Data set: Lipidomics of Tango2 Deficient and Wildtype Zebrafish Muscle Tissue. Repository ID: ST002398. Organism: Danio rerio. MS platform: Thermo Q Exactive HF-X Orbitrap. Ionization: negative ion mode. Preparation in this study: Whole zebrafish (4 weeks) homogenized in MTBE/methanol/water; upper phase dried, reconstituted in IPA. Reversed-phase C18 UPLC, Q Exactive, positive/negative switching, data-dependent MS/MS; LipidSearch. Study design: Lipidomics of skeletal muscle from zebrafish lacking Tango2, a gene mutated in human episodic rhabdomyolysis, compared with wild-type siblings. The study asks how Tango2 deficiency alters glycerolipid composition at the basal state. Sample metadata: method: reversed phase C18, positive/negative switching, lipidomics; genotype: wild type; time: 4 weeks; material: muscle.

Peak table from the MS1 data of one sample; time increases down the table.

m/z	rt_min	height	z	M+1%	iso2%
860.583	9.82	2.3e6	-	-	-
833.557	9.82	1.9e6	-	-	-
1507.061	9.82	1.6e6	-	-	-
950.446	9.82	1.5e6	-	-	-
949.443	9.82	1.5e6	-	-	-
841.581	9.84	2.2e6	-	-	-
856.513	9.84	1.8e6	1	71	-
452.279	9.84	1.7e6	-	-	-
1482.073	9.84	1.6e6	1	85	-
862.437	9.84	1.4e6	-	-	-
746.579	9.84	1.3e6	-	-	-
478.295	9.84	1.1e6	-	-	-
674.514	9.84	1.0e6	-	-	-
435.022	9.84	9.0e5	-	-	-
554.480	9.86	3.4e6	1	32	-
870.588	9.86	3.0e6	1	45	-
734.538	9.86	2.3e6	-	-	-
758.514	9.86	2.3e6	1	61	-
616.500	9.86	2.1e6	-	-	-
745.612	9.86	1.3e6	-	-	-
673.483	9.86	1.2e6	-	-	-
749.519	9.86	1.2e6	-	-	-
1561.103	9.86	1.1e6	-	-	-
820.581	9.86	1.1e6	-	-	-
852.099	9.86	8.7e5	-	-	-
838.542	9.88	3.1e6	1	57	-
1646.142	9.88	2.7e6	1	100	-
1660.158	9.88	1.9e6	1	78	-
1566.090	9.88	8.2e5	-	-	-
1634.138	9.90	3.0e6	1	120	-
1672.156	9.90	2.9e6	-	-	-
1029.878	9.90	2.0e6	-	-	-
1008.905	9.90	2.0e6	-	-	-
1509.095	9.90	2.0e6	1	63	-
1674.167	9.90	1.6e6	-	-	-
928.610	9.90	1.3e6	-	-	-
717.474	9.90	1.3e6	-	-	-
845.077	9.90	1.1e6	-	-	-
688.495	9.92	3.3e6	-	-	-
1529.139	9.92	3.2e6	1	108	80
